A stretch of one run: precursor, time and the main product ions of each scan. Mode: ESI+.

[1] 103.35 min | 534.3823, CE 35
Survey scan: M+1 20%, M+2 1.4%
175.986:8 207.055:100 312.337:2 320.173:3 329.395:3 380.413:2 448.692:4 457.784:3 467.154:4 471.365:3 479.747:3 506.686:2 515.541:4 516.476:7

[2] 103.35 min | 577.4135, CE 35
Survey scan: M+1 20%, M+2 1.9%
383.323:2 397.438:100 415.390:17 528.404:3 542.601:2 558.460:4 559.577:11

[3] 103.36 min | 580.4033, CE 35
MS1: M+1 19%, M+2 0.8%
205.173:5 217.024:6 233.141:3 235.139:4 247.214:4 255.288:4 257.066:5 295.200:3 311.317:3 315.270:3 341.248:5 343.421:7 359.406:6 383.400:5 429.116:3 439.421:4 441.501:5 457.497:6 467.478:18 485.272:100 502.409:3 503.294:13 527.282:4 531.340:5 544.808:5 545.483:34 561.557:7 562.472:8

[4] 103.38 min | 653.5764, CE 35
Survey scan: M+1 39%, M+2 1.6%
191.048:4 201.116:19 215.138:12 218.992:16 229.143:9 233.127:7 260.920:4 271.141:6 272.209:8 273.099:7 299.175:8 313.157:11 325.278:4 341.062:5 350.995:10 355.298:18 369.282:11 371.325:8 373.345:8 383.349:100 389.184:27 401.335:25 561.846:5 593.654:8 618.151:4 622.087:7 634.958:11 635.696:34

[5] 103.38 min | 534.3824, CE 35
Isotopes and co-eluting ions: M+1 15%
161.170:5 176.077:12 207.056:100 297.362:3 342.198:3 359.055:2 490.437:2 502.697:3 515.870:5 517.728:2

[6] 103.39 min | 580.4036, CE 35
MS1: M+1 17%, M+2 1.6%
179.010:5 202.100:4 217.009:5 229.103:5 293.108:4 299.343:5 301.306:9 327.182:4 328.327:5 355.423:6 365.346:6 368.295:6 369.380:6 373.370:4 379.355:4 399.417:5 439.308:10 449.414:4 457.515:10 467.393:36 485.305:100 503.295:20 519.390:5 527.381:6 545.386:45 548.684:4 561.693:14 562.574:9

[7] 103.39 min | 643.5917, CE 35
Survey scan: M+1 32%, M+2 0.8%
222.987:13 225.116:16 267.334:10 328.305:11 342.288:13 352.874:18 372.214:19 372.933:9 396.151:10 428.029:11 431.266:11 440.412:9 459.193:13 463.204:11 517.170:12 560.452:10 567.369:13 576.907:26 577.523:32 581.650:35 595.164:31 608.494:44 612.370:23 613.678:22 624.749:9 626.384:100 627.901:18 628.594:21

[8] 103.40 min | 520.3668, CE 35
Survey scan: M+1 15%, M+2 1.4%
257.293:19 265.077:26 268.229:87 294.274:25 330.408:15 371.353:23 396.307:15 397.419:19 410.469:17 434.202:53 436.666:17 464.100:17 473.458:47 474.432:25 492.363:23 502.150:85 502.992:100 506.591:23

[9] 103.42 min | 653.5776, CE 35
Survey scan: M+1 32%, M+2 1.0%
201.117:23 204.995:9 214.999:16 219.141:7 229.193:15 233.050:12 247.224:6 271.073:14 272.081:4 325.020:4 341.294:8 351.206:6 355.268:12 369.305:16 373.199:5 383.441:100 389.393:14 401.309:20 406.961:13 521.114:11 590.199:6 593.635:6 603.462:5 617.541:4 621.427:5 634.189:4 635.054:27 635.851:22

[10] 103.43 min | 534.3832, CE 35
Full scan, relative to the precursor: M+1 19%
176.006:18 207.112:100 283.306:3 296.263:4 310.324:2 312.255:2 434.192:2 474.456:3 490.168:2 516.443:6

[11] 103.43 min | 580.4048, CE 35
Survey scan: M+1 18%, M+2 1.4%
206.886:4 219.195:4 229.134:5 231.273:5 245.201:6 273.066:7 275.132:4 285.176:5 317.322:7 323.272:4 343.181:5 355.202:4 427.394:5 432.512:4 443.392:4 467.358:27 479.582:4 485.312:100 503.357:20 519.457:4 527.354:12 531.358:4 535.308:5 544.871:7 545.477:54 561.485:19 562.340:5 563.425:4

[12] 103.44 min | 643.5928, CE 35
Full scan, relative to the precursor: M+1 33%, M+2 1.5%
206.818:8 211.036:8 267.081:8 310.052:8 335.209:8 336.175:9 354.878:12 364.307:12 373.362:18 391.433:7 394.359:8 411.295:8 427.315:19 430.010:7 489.656:10 512.471:8 519.442:8 531.396:8 549.775:10 556.620:12 569.605:7 577.352:12 600.778:8 608.551:15 613.568:13 626.365:100 627.261:44 628.011:8

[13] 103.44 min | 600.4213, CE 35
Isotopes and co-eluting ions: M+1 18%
221.119:32 234.207:8 237.044:31 271.293:9 287.261:13 299.272:25 312.876:14 325.194:15 349.335:9 352.240:39 377.340:15 378.213:10 391.396:26 441.465:9 442.458:11 463.398:16 481.349:9 507.393:73 508.493:52 520.330:57 525.755:10 540.575:11 564.445:17 567.556:9 568.339:11 581.636:100 582.543:95 585.504:13

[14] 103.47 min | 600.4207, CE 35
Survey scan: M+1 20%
209.123:10 221.178:34 222.125:7 233.230:8 237.126:24 248.032:12 274.239:10 286.162:12 295.337:8 299.315:9 317.269:8 325.249:25 343.298:7 352.382:41 372.901:9 374.301:8 377.437:15 419.403:8 441.274:9 507.429:94 508.519:53 520.431:84 563.443:11 564.527:9 567.583:8 581.457:77 582.461:100 583.394:8

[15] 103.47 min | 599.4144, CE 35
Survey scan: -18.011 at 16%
197.225:5 209.236:9 221.212:27 233.176:6 247.144:4 251.252:5 259.195:5 285.283:4 287.136:5 299.269:9 329.224:4 349.404:5 361.393:6 365.330:6 373.349:5 377.396:4 387.477:5 391.440:8 413.456:7 431.325:9 441.497:8 489.399:8 507.490:100 543.429:4 557.711:4 563.515:10 581.393:91 582.441:5

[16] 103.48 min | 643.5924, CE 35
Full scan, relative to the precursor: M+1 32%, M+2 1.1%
211.247:8 273.326:5 356.288:11 357.091:21 423.439:10 430.063:5 435.267:10 457.484:8 464.308:7 479.231:15 482.223:11 487.341:11 517.901:9 540.967:5 542.467:5 544.519:9 557.466:9 560.988:6 563.481:13 577.553:12 590.194:12 591.274:7 595.390:24 598.494:15 599.259:9 608.256:10 626.343:100 627.321:17

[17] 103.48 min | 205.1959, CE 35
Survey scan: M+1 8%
80.951:4 94.931:17 107.029:6 108.963:23 120.938:15 123.063:9 135.021:37 149.093:100 163.038:10

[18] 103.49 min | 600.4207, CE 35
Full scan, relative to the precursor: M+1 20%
220.958:46 223.082:18 237.115:23 238.076:13 270.144:11 286.330:12 287.355:18 325.381:23 333.351:11 352.286:65 353.403:44 419.439:10 433.305:12 463.051:11 507.558:25 508.541:59 509.590:16 520.667:23 521.441:62 526.514:10 527.557:13 541.456:12 544.641:13 556.118:15 564.342:10 569.559:11 582.528:74 583.510:100

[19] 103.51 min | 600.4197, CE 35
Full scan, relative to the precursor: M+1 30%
207.223:8 221.155:43 222.203:9 233.219:8 237.268:25 251.256:9 274.218:10 281.239:9 286.326:8 287.257:10 289.272:10 299.259:10 325.178:14 352.333:58 387.759:9 391.327:12 441.391:15 463.276:12 490.458:9 502.476:13 507.434:100 508.529:68 520.345:78 563.522:19 564.571:8 581.476:89 582.469:77 583.434:8

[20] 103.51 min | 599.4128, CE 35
203.206:3 207.142:7 209.036:4 221.221:19 233.219:7 237.230:4 249.270:3 273.127:5 277.221:4 281.328:10 287.325:6 289.211:3 299.189:3 335.216:4 341.241:4 359.189:3 377.431:9 389.178:3 391.478:8 419.310:6 431.413:5 441.372:10 493.465:3 507.514:100 543.478:4 563.397:11 580.666:11 581.570:62

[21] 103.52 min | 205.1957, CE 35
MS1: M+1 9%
81.007:4 94.880:18 106.977:5 108.985:25 121.016:15 122.982:10 135.015:37 149.004:100 163.007:10

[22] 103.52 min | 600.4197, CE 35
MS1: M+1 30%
221.030:32 237.254:8 247.158:8 257.190:7 261.040:9 285.992:10 315.314:10 326.353:6 352.279:53 353.338:28 364.381:7 365.687:8 374.308:7 389.383:9 392.480:6 446.414:6 455.693:7 507.409:9 508.467:43 509.522:45 516.473:9 520.492:28 521.478:35 555.671:7 582.525:100 583.480:55 584.446:11 586.731:9

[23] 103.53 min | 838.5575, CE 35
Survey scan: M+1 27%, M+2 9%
259.063:8 307.359:7 313.342:92 331.336:6 337.345:54 338.311:4 423.419:5 469.403:5 470.474:5 489.366:5 491.185:5 541.316:96 565.349:24 575.611:100 583.667:5 593.118:5 625.282:6 688.726:5 689.740:6 773.793:5 777.337:5 788.668:7 789.732:5 802.529:10 803.651:19 806.851:9 810.990:5 820.115:12

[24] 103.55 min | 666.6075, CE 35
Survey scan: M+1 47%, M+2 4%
335.253:9 397.441:15 496.788:11 498.683:21 500.926:9 507.088:12 536.599:11 549.632:15 551.323:9 563.484:21 564.794:11 569.338:14 572.186:8 588.558:9 595.140:14 599.349:34 603.713:15 609.310:17 617.510:42 621.430:10 622.634:9 625.373:9 632.467:16 635.469:13 638.591:12 647.770:100 648.737:49 649.371:11

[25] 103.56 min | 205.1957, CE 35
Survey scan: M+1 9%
80.992:4 95.032:18 106.952:5 108.966:25 120.985:15 123.059:9 135.025:36 148.988:100 162.999:10

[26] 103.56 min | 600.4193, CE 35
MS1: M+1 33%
203.157:12 221.203:48 222.228:19 223.203:8 237.174:27 261.051:9 274.345:23 286.257:13 287.182:11 299.290:13 352.344:84 353.385:44 370.426:8 378.252:12 379.349:11 455.318:9 507.368:34 508.446:77 509.533:35 520.454:47 521.450:38 526.425:15 541.754:9 542.831:10 569.411:9 582.473:100 583.476:94 586.797:18

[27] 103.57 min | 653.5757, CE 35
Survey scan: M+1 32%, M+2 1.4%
190.977:6 201.059:26 205.080:15 215.007:10 229.108:8 232.975:8 243.122:7 271.244:8 299.170:6 333.347:14 334.205:6 341.324:10 351.260:6 355.172:11 369.336:13 383.287:100 384.393:26 389.132:14 390.427:7 401.341:29 402.089:5 408.186:6 605.558:13 610.637:5 623.437:8 635.660:14 636.753:12 645.994:13

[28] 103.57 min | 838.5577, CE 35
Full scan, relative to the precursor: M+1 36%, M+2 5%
291.284:4 313.306:90 331.318:8 337.315:31 392.279:5 502.708:4 520.034:4 541.338:100 564.285:7 565.323:20 575.572:82 591.640:4 618.592:4 619.646:7 635.788:5 636.918:4 649.672:4 706.838:4 723.893:4 762.599:4 777.568:15 778.577:4 779.932:15 791.622:9 800.384:5 803.596:17 819.912:10 821.217:5

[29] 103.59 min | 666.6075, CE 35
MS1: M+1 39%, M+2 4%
287.326:8 293.288:13 319.068:12 344.380:9 365.395:7 388.230:7 402.377:11 491.410:14 513.381:7 542.035:9 545.366:11 549.810:18 577.488:8 586.490:9 599.546:12 603.409:20 605.454:12 606.585:14 607.390:7 616.477:8 617.469:16 620.265:10 621.569:11 625.635:15 633.305:11 635.213:16 647.681:28 648.496:100

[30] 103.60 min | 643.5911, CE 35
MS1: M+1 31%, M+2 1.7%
218.062:18 221.071:23 250.160:22 282.066:18 286.278:19 319.311:17 356.189:16 372.096:100 387.289:23 406.122:19 423.378:19 434.522:20 445.494:46 472.497:16 473.304:25 495.200:23 541.600:22 543.529:28 546.183:23 567.765:25 580.457:63 581.583:17 583.764:42 585.733:22 607.248:16 612.176:49 625.479:87 626.482:20

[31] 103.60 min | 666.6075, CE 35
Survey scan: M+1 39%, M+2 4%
254.893:13 333.263:12 352.372:13 353.306:12 368.299:12 405.228:14 409.263:19 423.355:13 427.166:20 457.685:32 467.573:12 473.303:12 520.362:15 535.156:33 547.309:19 565.620:16 569.416:18 589.359:19 600.455:14 607.489:16 618.871:48 621.492:24 622.403:14 631.243:41 635.493:18 649.169:85 649.941:100 651.873:13

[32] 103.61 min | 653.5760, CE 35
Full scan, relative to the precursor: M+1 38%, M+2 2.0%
187.052:6 191.130:8 201.069:24 215.031:22 218.976:9 229.164:9 232.978:6 299.301:8 302.715:5 313.244:7 319.330:6 333.205:12 351.331:9 355.382:26 369.335:21 371.309:8 383.336:100 384.457:28 389.298:23 401.192:36 402.040:5 407.096:10 587.806:5 605.649:5 622.494:6 635.743:5 636.670:9 646.089:11

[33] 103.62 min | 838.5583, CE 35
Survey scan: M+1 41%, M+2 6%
243.283:3 313.349:100 314.193:3 337.383:47 496.108:5 529.188:4 533.848:3 539.117:6 541.342:69 565.465:31 567.031:4 575.606:98 581.579:6 607.717:5 657.703:5 667.592:4 736.477:4 749.759:6 777.818:5 779.927:4 791.911:4 792.620:6 794.716:7 803.373:24 806.481:10 819.469:14 820.643:18 821.549:6

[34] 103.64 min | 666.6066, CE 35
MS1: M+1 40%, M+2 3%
281.172:12 379.404:9 401.327:11 421.085:11 459.074:11 514.569:11 518.655:23 532.378:10 585.350:8 589.552:13 592.283:18 599.536:92 602.399:22 603.154:10 606.571:18 610.277:15 617.458:37 621.631:26 622.489:18 625.229:8 629.867:11 631.364:11 632.417:15 634.021:8 635.470:37 647.640:44 648.676:100 650.370:16

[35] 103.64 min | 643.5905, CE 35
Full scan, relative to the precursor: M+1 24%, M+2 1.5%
212.837:10 254.186:13 315.236:13 333.246:11 335.380:30 345.275:12 371.122:11 372.076:88 386.718:10 388.811:11 411.335:10 436.152:12 444.799:10 451.297:11 455.329:10 481.356:12 515.351:14 529.571:31 562.008:24 565.244:15 569.440:17 572.972:22 583.582:11 594.576:42 611.567:23 615.368:15 625.435:100 626.427:32

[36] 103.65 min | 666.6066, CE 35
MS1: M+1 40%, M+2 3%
307.150:6 309.245:6 351.064:6 389.220:7 417.432:8 441.191:6 447.411:12 460.012:6 467.399:7 521.369:6 528.045:10 539.259:5 547.572:7 549.676:9 550.624:6 561.183:12 562.743:7 576.387:6 579.181:6 607.302:6 609.114:9 614.437:6 618.798:9 633.408:6 635.397:14 647.824:15 649.364:100 650.315:15

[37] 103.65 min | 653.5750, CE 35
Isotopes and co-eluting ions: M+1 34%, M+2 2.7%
186.984:7 189.030:8 201.109:20 202.969:5 205.029:5 215.141:25 218.967:9 230.077:5 233.049:8 243.175:5 327.186:7 333.361:13 351.209:8 355.388:17 369.338:14 371.326:5 383.322:100 384.369:24 389.292:18 401.193:35 402.159:11 437.481:6 590.756:5 622.423:6 635.941:15 636.786:10 637.532:6 645.682:9

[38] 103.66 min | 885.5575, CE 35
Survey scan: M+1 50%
547.385:46 575.471:4 579.532:3 605.351:3 607.359:100 857.756:16

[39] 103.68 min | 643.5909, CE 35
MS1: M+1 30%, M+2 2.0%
188.193:12 283.328:26 353.390:15 356.289:12 370.942:12 372.016:54 377.406:11 441.701:15 465.288:14 483.379:12 492.290:12 509.503:11 527.218:24 542.645:16 555.572:11 559.752:12 575.317:11 576.926:14 583.194:22 585.864:14 593.956:11 594.808:16 597.532:30 601.201:15 607.519:13 624.962:27 625.591:100 626.422:17

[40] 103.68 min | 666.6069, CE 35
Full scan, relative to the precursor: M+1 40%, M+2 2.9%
283.169:6 381.428:8 399.472:8 423.337:9 439.444:11 452.351:6 459.518:6 464.410:8 465.479:13 467.490:9 468.896:8 485.447:11 487.398:11 515.810:7 553.311:14 556.659:6 566.308:8 578.281:6 579.593:23 595.309:8 600.508:8 605.663:11 607.556:16 611.736:9 621.024:7 635.353:10 648.964:60 649.665:100

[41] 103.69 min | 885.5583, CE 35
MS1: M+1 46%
547.421:55 575.405:3 579.385:4 605.341:2 606.734:17 607.382:100 857.747:21

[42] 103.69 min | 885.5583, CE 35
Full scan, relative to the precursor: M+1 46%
547.357:45 548.360:19 575.340:2 579.510:3 607.319:100 608.367:41 857.627:12 858.770:13

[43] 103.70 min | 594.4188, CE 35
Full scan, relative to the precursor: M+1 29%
219.129:7 229.028:10 243.279:12 255.201:9 269.241:8 271.168:7 273.219:8 283.271:11 297.331:8 305.242:7 315.262:10 335.366:8 341.346:6 345.256:7 368.273:11 373.387:8 439.422:20 457.468:8 467.447:59 484.787:6 485.486:100 503.372:20 527.424:21 534.158:12 545.322:16 563.157:6 576.032:42 576.737:12

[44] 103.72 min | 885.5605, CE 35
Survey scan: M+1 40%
547.388:46 575.243:3 579.445:4 605.314:3 607.292:100 857.703:15

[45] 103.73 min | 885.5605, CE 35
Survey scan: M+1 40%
547.341:44 548.414:24 575.309:3 579.537:3 606.752:12 607.406:100 608.370:49 857.683:15 858.820:12

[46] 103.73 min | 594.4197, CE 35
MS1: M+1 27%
202.045:6 218.970:7 229.146:6 243.173:6 253.108:6 256.260:9 257.139:12 273.095:5 296.909:5 300.896:6 305.374:6 315.363:5 327.395:13 339.318:9 355.374:6 359.270:10 369.334:10 425.457:5 443.498:5 457.472:12 485.486:100 503.128:5 527.466:10 534.535:12 545.282:23 558.637:6 576.177:46 577.154:8

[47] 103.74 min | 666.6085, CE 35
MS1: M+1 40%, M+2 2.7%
217.174:7 321.362:7 405.658:5 407.143:11 443.188:6 447.690:5 464.269:6 465.224:9 496.240:7 497.598:6 500.734:6 513.555:8 517.281:12 548.426:6 551.148:10 569.520:6 574.071:5 579.564:8 605.431:5 608.399:6 619.114:12 619.814:7 622.701:60 623.716:17 625.447:12 640.725:6 650.405:100 651.351:8

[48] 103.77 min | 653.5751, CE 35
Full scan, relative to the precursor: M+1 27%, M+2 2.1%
201.108:16 214.990:8 229.211:12 242.982:6 271.157:21 273.124:10 299.115:16 317.290:8 327.232:7 333.312:11 341.316:10 355.263:23 368.759:7 369.405:21 371.391:9 383.363:100 389.276:17 401.265:38 406.737:18 469.542:7 521.110:18 565.293:12 593.563:12 603.298:12 621.263:15 634.836:31 635.659:59 636.574:6

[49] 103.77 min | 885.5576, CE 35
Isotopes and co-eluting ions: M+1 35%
547.301:50 548.427:21 575.379:2 579.469:3 606.711:15 607.399:100 608.420:49 857.710:16 858.732:13

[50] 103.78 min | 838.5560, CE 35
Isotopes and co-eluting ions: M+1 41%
257.157:4 313.388:86 314.302:13 337.358:52 355.156:3 411.440:4 467.175:17 491.215:5 496.198:4 541.309:100 542.269:16 565.320:18 566.423:8 575.647:66 576.615:18 593.523:9 625.356:4 657.448:5 662.255:4 667.416:6 680.585:4 694.241:5 696.805:4 739.575:8 741.132:6 754.406:3 803.512:5 821.434:32

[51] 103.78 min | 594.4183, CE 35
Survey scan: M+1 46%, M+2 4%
227.008:8 271.163:8 323.379:9 326.693:7 327.327:12 328.201:6 333.894:5 355.382:10 357.204:7 359.029:6 383.341:6 398.427:6 415.246:5 439.332:13 467.423:61 485.450:100 492.354:6 503.153:11 509.487:6 516.483:6 522.867:6 527.455:19 535.018:6 545.566:13 563.369:19 566.583:7 575.734:17 576.400:38

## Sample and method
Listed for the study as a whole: Petroselinum crispum, blank sample
MS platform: LTQ-FT (Thermo Fisher Scientific)
Run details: organism: Petroselinum crispum; cultivar: Paramount; treatment: cultivation shelf grown, 15N labeled; tissue: root
Title: LC-MS analysis of parsley
Accession: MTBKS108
